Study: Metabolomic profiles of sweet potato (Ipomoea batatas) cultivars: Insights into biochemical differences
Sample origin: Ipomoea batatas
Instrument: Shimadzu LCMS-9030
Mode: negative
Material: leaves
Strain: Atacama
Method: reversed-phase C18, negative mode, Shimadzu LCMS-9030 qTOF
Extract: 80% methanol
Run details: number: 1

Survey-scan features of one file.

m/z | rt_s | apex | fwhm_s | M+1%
421.1616 | 277 | 1.3e3 | 2 | -
847.0880 | 277 | 1.6e3 | 5 | -
506.9941 | 277 | 1.4e3 | 5 | -
424.9565 | 277 | 1.6e3 | 8 | -
421.2351 | 277 | 1.3e3 | 2 | -
891.0510 | 277 | 3.1e3 | 9 | -
795.1257 | 277 | 2.2e3 | 8 | -
424.0973 | 277 | 2.0e3 | 6 | -
424.7934 | 277 | 1.6e3 | 8 | -
423.3708 | 278 | 4.2e3 | 7 | -
424.4142 | 278 | 2.5e3 | 7 | -
425.3031 | 278 | 1.3e3 | 2 | -
490.9792 | 278 | 1.1e3 | 7 | -
424.4646 | 278 | 2.7e3 | 8 | -
423.6669 | 278 | 2.5e3 | 7 | -
425.2686 | 278 | 1.7e3 | 3 | -
425.3529 | 278 | 1.5e3 | 7 | -
425.7837 | 278 | 1.4e3 | 7 | 59
423.7333 | 278 | 3.4e3 | 7 | -
423.8520 | 278 | 3.1e3 | 4 | -
423.9520 | 278 | 3.1e3 | 7 | -
901.0067 | 278 | 2.6e3 | 7 | -
424.4386 | 278 | 2.5e3 | 9 | -
424.4865 | 278 | 2.5e3 | 8 | 58
885.0427 | 278 | 2.2e3 | 7 | -
778.1394 | 278 | 1.8e3 | 7 | -
424.7307 | 278 | 1.6e3 | 6 | -
425.4588 | 278 | 1.1e3 | 1 | -
423.8055 | 278 | 4.4e3 | 7 | -
423.4468 | 278 | 4.2e3 | 7 | 98
424.5379 | 278 | 3.2e3 | 7 | -
423.6232 | 278 | 3.2e3 | 6 | -
424.3681 | 278 | 2.7e3 | 8 | 44
855.0533 | 278 | 2.3e3 | 6 | 45
423.9265 | 278 | 1.8e3 | 2 | -
942.1732 | 278 | 1.6e3 | 7 | -
821.0505 | 278 | 1.3e3 | 6 | -
424.6555 | 278 | 1.3e3 | 7 | 113
327.9466 | 278 | 4.6e3 | 2 | -
423.9760 | 278 | 3.2e3 | 7 | -
424.5113 | 278 | 2.6e3 | 8 | -
424.5668 | 278 | 2.5e3 | 8 | 91
423.7114 | 278 | 2.2e3 | 7 | -
424.8553 | 278 | 2.0e3 | 7 | -
425.4078 | 278 | 1.9e3 | 7 | -
599.2829 | 278 | 1.5e3 | 5 | -
197.8075 | 278 | 1.3e3 | 7 | -
467.1863 | 279 | 4.2e3 | 6 | 28
160.8418 | 279 | 2.6e3 | 7 | -
328.9909 | 279 | 2.1e3 | 2 | -
777.1357 | 279 | 3.7e3 | 7 | -
423.9023 | 279 | 2.6e3 | 6 | -
424.8256 | 279 | 1.7e3 | 9 | -
424.7599 | 279 | 1.7e3 | 9 | -
425.8470 | 279 | 1.3e3 | 6 | -
902.0096 | 279 | 1.3e3 | 6 | 81
425.4727 | 279 | 1.1e3 | 3 | 72
427.0430 | 279 | 4.3e3 | 8 | -
423.6875 | 279 | 3.3e3 | 6 | -
425.3791 | 279 | 1.8e3 | 6 | -
423.5742 | 279 | 4.7e3 | 7 | -
424.2659 | 279 | 2.3e3 | 8 | -
424.2918 | 279 | 2.1e3 | 8 | -
297.1213 | 279 | 1.2e3 | 3 | -
425.4969 | 279 | 1.1e3 | 6 | -
591.2459 | 280 | 4.4e3 | 7 | -
598.2814 | 280 | 3.4e3 | 6 | -
424.1952 | 280 | 2.6e3 | 7 | -
425.4346 | 280 | 1.7e3 | 8 | -
398.0265 | 280 | 1.4e3 | 5 | -
892.0547 | 280 | 1.3e3 | 9 | -
344.0360 | 280 | 1.2e3 | 2 | -
344.0090 | 280 | 4.8e3 | 2 | -
872.0720 | 280 | 4.8e3 | 7 | 33
691.1168 | 280 | 4.4e3 | 6 | 38
423.8791 | 280 | 3.4e3 | 4 | -
162.8388 | 280 | 2.7e3 | 8 | -
955.1634 | 280 | 1.3e3 | 7 | -
183.1390 | 280 | 1.3e3 | 5 | -
344.0863 | 280 | 3.9e3 | 8 | -
319.9130 | 280 | 2.6e3 | 8 | 25
424.6292 | 280 | 1.5e3 | 7 | -
460.1200 | 280 | 1.3e3 | 6 | -
421.0713 | 280 | 1.2e3 | 6 | -
422.9526 | 280 | 3.1e3 | 2 | -
424.3947 | 280 | 2.2e3 | 7 | -
424.8768 | 280 | 1.6e3 | 2 | -
425.3266 | 280 | 1.5e3 | 7 | -
481.2239 | 280 | 1.3e3 | 5 | -
425.5473 | 280 | 1.3e3 | 6 | 85
759.1040 | 280 | 1.2e3 | 5 | -
424.5998 | 280 | 2.0e3 | 8 | -
338.0147 | 280 | 2.0e3 | 5 | 35
424.3168 | 280 | 1.9e3 | 8 | -
592.2495 | 280 | 1.6e3 | 6 | -
493.0279 | 281 | 2.2e3 | 11 | -
424.9273 | 281 | 1.7e3 | 8 | -
693.1182 | 281 | 1.6e3 | 3 | -
317.9158 | 281 | 3.7e3 | 8 | -
344.0008 | 281 | 2.2e3 | 2 | -
480.2167 | 281 | 1.7e3 | 3 | -
922.9898 | 281 | 1.5e3 | 7 | -
492.0305 | 281 | 4.7e3 | 10 | -
312.9346 | 281 | 1.4e3 | 2 | -
447.0218 | 282 | 1.2e3 | 11 | -
327.9458 | 282 | 3.4e3 | 4 | -
659.1784 | 282 | 2.2e3 | 6 | -
423.9268 | 282 | 1.7e3 | 1 | -
423.4146 | 282 | 1.6e3 | 4 | -
713.3613 | 282 | 1.5e3 | 8 | -
367.1796 | 282 | 2.0e3 | 6 | -
513.0096 | 283 | 3.9e3 | 12 | 26
480.9984 | 283 | 3.0e3 | 12 | -
987.2617 | 283 | 2.4e3 | 5 | 64
281.1370 | 283 | 2.3e3 | 7 | -
961.1506 | 283 | 1.9e3 | 11 | -
718.2225 | 283 | 1.3e3 | 5 | -
425.2922 | 283 | 1.1e3 | 3 | -
425.4732 | 283 | 1.7e3 | 1 | -
943.1779 | 283 | 1.3e3 | 4 | -
693.1471 | 283 | 2.3e3 | 23 | 41
549.2350 | 284 | 3.2e3 | 6 | 34
919.4409 | 284 | 2.1e3 | 5 | 45
519.1297 | 284 | 1.5e3 | 6 | -
319.1222 | 284 | 1.3e3 | 6 | -
170.8330 | 284 | 1.3e3 | 13 | -
503.2508 | 284 | 1.8e3 | 7 | 38
520.2276 | 284 | 1.4e3 | 6 | -
508.0167 | 284 | 1.6e3 | 7 | -
639.2349 | 285 | 1.2e3 | 7 | -
512.9551 | 285 | 1.1e3 | 2 | -
329.2336 | 285 | 2.2e3 | 9 | 22
519.2246 | 286 | 4.5e3 | 6 | -
512.9619 | 286 | 1.4e3 | 8 | -
428.1751 | 286 | 2.7e3 | 6 | -
683.2733 | 287 | 3.0e3 | 5 | 48
575.2144 | 287 | 1.2e3 | 6 | -
839.0589 | 287 | 3.7e3 | 4 | 39
645.2571 | 287 | 1.7e3 | 10 | -
603.2822 | 288 | 3.0e3 | 8 | -
517.2115 | 288 | 1.9e3 | 6 | -
839.1848 | 288 | 1.7e3 | 13 | 59
327.9472 | 288 | 1.3e3 | 1 | -
461.0165 | 288 | 4.6e3 | 8 | 27
809.0480 | 288 | 1.3e3 | 6 | -
415.0113 | 288 | 3.2e3 | 7 | -
909.1576 | 288 | 2.2e3 | 7 | 44
482.9974 | 288 | 1.8e3 | 19 | -
492.9541 | 288 | 1.2e3 | 8 | -
313.0721 | 288 | 2.9e3 | 7 | 26
581.2685 | 288 | 1.7e3 | 10 | -
225.1495 | 288 | 1.3e3 | 4 | -
479.2650 | 288 | 1.2e3 | 6 | -
312.9887 | 289 | 1.9e3 | 3 | -
450.9880 | 289 | 1.1e3 | 8 | -
396.0269 | 289 | 2.7e3 | 4 | -
591.3026 | 289 | 2.3e3 | 10 | 33
649.2778 | 289 | 1.1e3 | 7 | -
567.2587 | 289 | 2.3e3 | 5 | -
579.2589 | 289 | 1.4e3 | 4 | -
589.2874 | 290 | 1.7e3 | 11 | 38
477.2139 | 290 | 1.5e3 | 7 | -
578.2906 | 290 | 1.4e3 | 6 | -
531.2821 | 290 | 1.1e3 | 5 | -
577.2875 | 290 | 4.4e3 | 6 | -
223.1340 | 290 | 1.1e3 | 5 | -
359.2084 | 291 | 1.4e3 | 6 | -
237.1495 | 291 | 1.3e3 | 7 | -
521.2091 | 291 | 1.9e3 | 6 | -
619.7646 | 291 | 1.8e3 | 5 | -
561.1887 | 291 | 1.4e3 | 5 | -
539.2142 | 291 | 3.0e3 | 5 | -
285.2073 | 292 | 1.8e3 | 5 | 27
479.2035 | 292 | 2.8e3 | 6 | 27
495.2252 | 292 | 1.3e3 | 6 | -
881.3700 | 292 | 1.3e3 | 5 | -
311.1860 | 292 | 1.2e3 | 5 | -
396.0126 | 292 | 1.2e3 | 3 | -
619.2623 | 292 | 2.8e3 | 6 | 37
239.1290 | 293 | 2.1e3 | 6 | -
561.2721 | 293 | 1.9e3 | 7 | 33
481.2023 | 293 | 3.0e3 | 6 | 29
516.2228 | 293 | 1.5e3 | 7 | -
396.0222 | 293 | 2.0e3 | 1 | -
287.2227 | 294 | 3.9e3 | 5 | -
361.1635 | 294 | 3.0e3 | 7 | -
221.1544 | 294 | 1.4e3 | 4 | -
236.1053 | 294 | 2.6e3 | 5 | -
711.2688 | 295 | 1.5e3 | 5 | -
396.0152 | 295 | 1.6e3 | 2 | -
463.0890 | 295 | 1.9e3 | 32 | -
598.2810 | 296 | 1.6e3 | 6 | -
537.1023 | 296 | 4.7e3 | 46 | 33
503.0994 | 296 | 4.1e3 | 6 | 30
161.0240 | 296 | 1.1e3 | 15 | -
309.1712 | 297 | 1.8e3 | 6 | -
371.0775 | 297 | 1.7e3 | 13 | 31
329.2337 | 298 | 1.8e3 | 9 | -
459.2031 | 299 | 3.1e3 | 5 | -
396.0116 | 299 | 1.1e3 | 3 | -
298.8072 | 299 | 1.1e3 | 5 | -
889.4307 | 300 | 1.3e3 | 4 | -
971.4878 | 301 | 2.8e3 | 4 | 62
585.1654 | 301 | 2.8e3 | 6 | -
194.0822 | 301 | 2.2e3 | 5 | -
417.1927 | 301 | 1.2e3 | 5 | -
441.2499 | 301 | 2.1e3 | 5 | -
621.2146 | 301 | 1.8e3 | 6 | -
509.2379 | 301 | 2.8e3 | 6 | 34
543.1995 | 301 | 1.3e3 | 6 | -
487.6138 | 301 | 2.0e3 | 3 | 63
993.4704 | 301 | 1.6e3 | 4 | 56
521.2165 | 301 | 1.4e3 | 5 | -
223.1104 | 302 | 2.8e3 | 7 | -
321.1379 | 302 | 3.6e3 | 6 | -
261.1133 | 302 | 1.8e3 | 5 | -
299.1311 | 302 | 1.4e3 | 2 | -
487.6106 | 303 | 1.2e3 | 3 | -
299.1328 | 303 | 1.1e3 | 7 | -
583.2151 | 303 | 1.1e3 | 5 | -
240.0906 | 304 | 1.3e3 | 8 | -
341.2336 | 304 | 1.2e3 | 11 | -
519.1307 | 304 | 1.6e3 | 6 | -
427.2345 | 304 | 1.4e3 | 5 | -
727.3321 | 304 | 1.4e3 | 11 | 40
442.1914 | 305 | 1.7e3 | 6 | 40
737.3617 | 305 | 3.6e3 | 10 | -
691.3555 | 305 | 2.2e3 | 10 | -
435.2161 | 306 | 2.1e3 | 5 | -
828.4980 | 306 | 1.8e3 | 6 | -
738.3649 | 306 | 1.5e3 | 10 | -
571.3133 | 307 | 2.2e3 | 10 | -
573.3284 | 308 | 2.6e3 | 6 | -
589.2806 | 310 | 1.4e3 | 4 | -
565.2701 | 310 | 2.3e3 | 6 | 42
603.2823 | 310 | 1.8e3 | 6 | -
514.1147 | 310 | 1.1e3 | 5 | -
647.2720 | 310 | 3.8e3 | 6 | 39
524.2954 | 310 | 2.4e3 | 10 | -
798.4867 | 311 | 1.4e3 | 5 | -
844.4925 | 311 | 1.1e3 | 6 | -
522.2799 | 311 | 2.1e3 | 10 | -
513.1136 | 311 | 1.4e3 | 6 | -
914.4981 | 311 | 1.3e3 | 7 | -
449.1742 | 312 | 4.1e3 | 6 | 29
283.1008 | 312 | 1.2e3 | 7 | -
525.2956 | 312 | 1.1e3 | 2 | -
451.1721 | 312 | 1.7e3 | 6 | -
559.2751 | 312 | 1.3e3 | 13 | -
697.3667 | 314 | 3.7e3 | 5 | 35
594.1344 | 316 | 1.4e3 | 4 | -
904.4505 | 316 | 1.7e3 | 5 | 41
593.1313 | 316 | 3.9e3 | 5 | -
903.4460 | 317 | 3.2e3 | 5 | -
329.2336 | 318 | 1.7e3 | 8 | 22
741.3932 | 318 | 1.3e3 | 5 | -
561.2793 | 319 | 1.3e3 | 3 | -
549.1045 | 320 | 3.9e3 | 5 | 31
529.3026 | 321 | 2.4e3 | 10 | -
360.2759 | 322 | 1.4e3 | 4 | -
501.2713 | 324 | 2.1e3 | 5 | -
469.2444 | 324 | 1.2e3 | 9 | -
431.1842 | 324 | 1.1e3 | 6 | -
459.2034 | 326 | 1.9e3 | 5 | -
377.1943 | 326 | 1.6e3 | 4 | -
537.3074 | 326 | 1.2e3 | 12 | -
310.2108 | 326 | 1.6e3 | 6 | -
287.2424 | 327 | 1.3e3 | 6 | -
354.2267 | 327 | 1.3e3 | 6 | -
505.2813 | 327 | 2.1e3 | 11 | -
375.1816 | 328 | 1.3e3 | 6 | -
573.2885 | 328 | 1.2e3 | 8 | -
471.2600 | 328 | 3.1e3 | 5 | 31
507.2966 | 329 | 1.7e3 | 6 | -
253.1031 | 331 | 1.6e3 | 8 | -
360.2757 | 332 | 2.7e3 | 6 | 26
471.2375 | 332 | 1.4e3 | 5 | -
609.2630 | 332 | 1.3e3 | 7 | -
549.1809 | 332 | 1.2e3 | 6 | -
561.2925 | 332 | 2.2e3 | 5 | 35
593.2647 | 333 | 3.5e3 | 9 | -
387.2867 | 333 | 2.2e3 | 6 | -
594.2678 | 334 | 1.4e3 | 6 | -
429.2497 | 336 | 3.2e3 | 8 | -
694.3390 | 337 | 1.1e3 | 6 | -
277.1810 | 338 | 2.8e3 | 6 | 21
693.3353 | 338 | 2.4e3 | 6 | -
413.2547 | 339 | 1.8e3 | 8 | -
297.1164 | 339 | 1.1e3 | 6 | -
717.2930 | 342 | 1.7e3 | 10 | -
233.1546 | 343 | 2.9e3 | 5 | -
360.2757 | 343 | 2.4e3 | 6 | 27
311.2229 | 343 | 1.5e3 | 6 | -
339.1637 | 343 | 1.3e3 | 8 | -
221.1546 | 348 | 3.7e3 | 6 | 23
447.1348 | 349 | 4.3e3 | 7 | -
431.2444 | 349 | 3.4e3 | 6 | -
448.1383 | 350 | 1.2e3 | 5 | -
433.2596 | 350 | 2.3e3 | 6 | -
265.1538 | 350 | 1.3e3 | 8 | -
593.2645 | 351 | 1.7e3 | 11 | 35
463.2011 | 354 | 2.3e3 | 7 | -
531.2816 | 355 | 2.6e3 | 5 | -
707.3505 | 356 | 4.3e3 | 5 | -
315.2542 | 356 | 2.8e3 | 6 | 21
708.3548 | 357 | 1.4e3 | 6 | -
112.9851 | 357 | 1.7e3 | 36 | -
695.3510 | 358 | 2.1e3 | 6 | -
785.1736 | 359 | 1.6e3 | 4 | -
144.9230 | 360 | 1.7e3 | 28 | -
673.2168 | 361 | 1.6e3 | 5 | -
492.3544 | 362 | 2.1e3 | 5 | -
361.1997 | 362 | 4.6e3 | 5 | -
393.1372 | 362 | 1.1e3 | 4 | -
429.1874 | 363 | 1.2e3 | 6 | -
742.1514 | 363 | 1.3e3 | 5 | -
284.8775 | 363 | 1.2e3 | 16 | -
291.1968 | 363 | 1.4e3 | 7 | 28
389.1974 | 364 | 1.7e3 | 5 | -
741.1477 | 364 | 2.4e3 | 6 | -
625.2334 | 364 | 1.2e3 | 5 | -
719.3511 | 365 | 3.3e3 | 8 | 37
529.2482 | 365 | 2.4e3 | 6 | 31
883.4188 | 365 | 2.8e3 | 6 | 48
837.4147 | 366 | 1.5e3 | 6 | -
531.2576 | 366 | 2.5e3 | 6 | 37
341.1794 | 366 | 1.2e3 | 9 | -
250.1449 | 366 | 4.7e3 | 5 | -
703.2277 | 366 | 1.2e3 | 5 | 49
563.1932 | 367 | 1.1e3 | 5 | -
499.2469 | 367 | 1.3e3 | 5 | -
575.3079 | 367 | 1.3e3 | 5 | -
315.2543 | 368 | 3.1e3 | 6 | -
277.1446 | 368 | 2.5e3 | 8 | -
627.2106 | 368 | 1.6e3 | 5 | 58
720.2245 | 368 | 3.7e3 | 5 | 60
277.1446 | 368 | 2.5e3 | 8 | 23
249.1496 | 368 | 1.1e3 | 3 | -
353.1791 | 369 | 1.7e3 | 9 | -
134.8942 | 370 | 1.3e3 | 22 | -
269.1314 | 371 | 2.4e3 | 5 | -
263.1654 | 371 | 2.0e3 | 4 | -
269.2121 | 371 | 1.7e3 | 4 | -
545.2977 | 372 | 3.5e3 | 3 | 29
582.1717 | 373 | 2.4e3 | 17 | 60
719.3425 | 373 | 1.4e3 | 2 | -
733.2386 | 373 | 1.3e3 | 5 | -
723.2896 | 373 | 3.1e3 | 3 | -
721.2465 | 373 | 2.9e3 | 6 | -
575.6648 | 373 | 1.1e3 | 14 | -
939.5323 | 373 | 1.5e3 | 5 | 66
675.1938 | 374 | 1.5e3 | 4 | -
675.2682 | 374 | 1.1e3 | 2 | -
731.2804 | 374 | 1.1e3 | 17 | 67
721.8644 | 374 | 4.0e3 | 9 | -
723.1341 | 374 | 3.4e3 | 8 | -
724.2584 | 374 | 3.8e3 | 2 | -
724.4867 | 374 | 2.2e3 | 4 | 71
676.2518 | 374 | 1.9e3 | 2 | -
722.2732 | 374 | 4.7e3 | 6 | -
722.9671 | 374 | 3.7e3 | 12 | -
722.5887 | 374 | 3.4e3 | 7 | -
677.1331 | 374 | 2.4e3 | 3 | -
779.3728 | 374 | 1.8e3 | 7 | -
715.5273 | 374 | 1.4e3 | 2 | -
809.4241 | 374 | 1.4e3 | 4 | -
913.3473 | 374 | 1.4e3 | 4 | 104
718.6620 | 374 | 1.4e3 | 2 | -
729.2801 | 374 | 1.2e3 | 15 | -
723.0330 | 375 | 3.8e3 | 6 | -
461.1514 | 375 | 2.8e3 | 6 | 26
920.3561 | 375 | 2.3e3 | 13 | -
723.8723 | 375 | 2.2e3 | 6 | 121
724.9052 | 375 | 1.7e3 | 6 | -
945.4997 | 375 | 1.3e3 | 5 | -
722.6831 | 375 | 3.6e3 | 5 | 140
721.7633 | 375 | 3.3e3 | 3 | 186
723.8308 | 375 | 2.5e3 | 7 | 74
277.1490 | 375 | 1.9e3 | 5 | -
716.4448 | 375 | 1.3e3 | 3 | -
717.5520 | 375 | 1.2e3 | 3 | -
718.2732 | 375 | 1.2e3 | 1 | -
712.1263 | 375 | 1.2e3 | 2 | -
722.8411 | 375 | 3.5e3 | 6 | -
677.1570 | 375 | 2.5e3 | 3 | -
713.1847 | 375 | 2.0e3 | 2 | -
723.6123 | 375 | 1.8e3 | 6 | -
869.4196 | 375 | 1.7e3 | 12 | -
718.3473 | 375 | 1.6e3 | 3 | -
723.9072 | 375 | 1.6e3 | 7 | -
725.4545 | 375 | 1.5e3 | 7 | 50
715.6194 | 375 | 1.5e3 | 1 | -
724.8307 | 375 | 1.4e3 | 6 | -
717.4679 | 375 | 1.4e3 | 2 | -
717.8173 | 375 | 1.4e3 | 3 | 80
793.3882 | 375 | 1.3e3 | 2 | -
675.9098 | 375 | 1.2e3 | 2 | -
415.0628 | 375 | 1.1e3 | 1 | -
724.8032 | 375 | 1.1e3 | 12 | -
721.7993 | 375 | 4.7e3 | 7 | 102
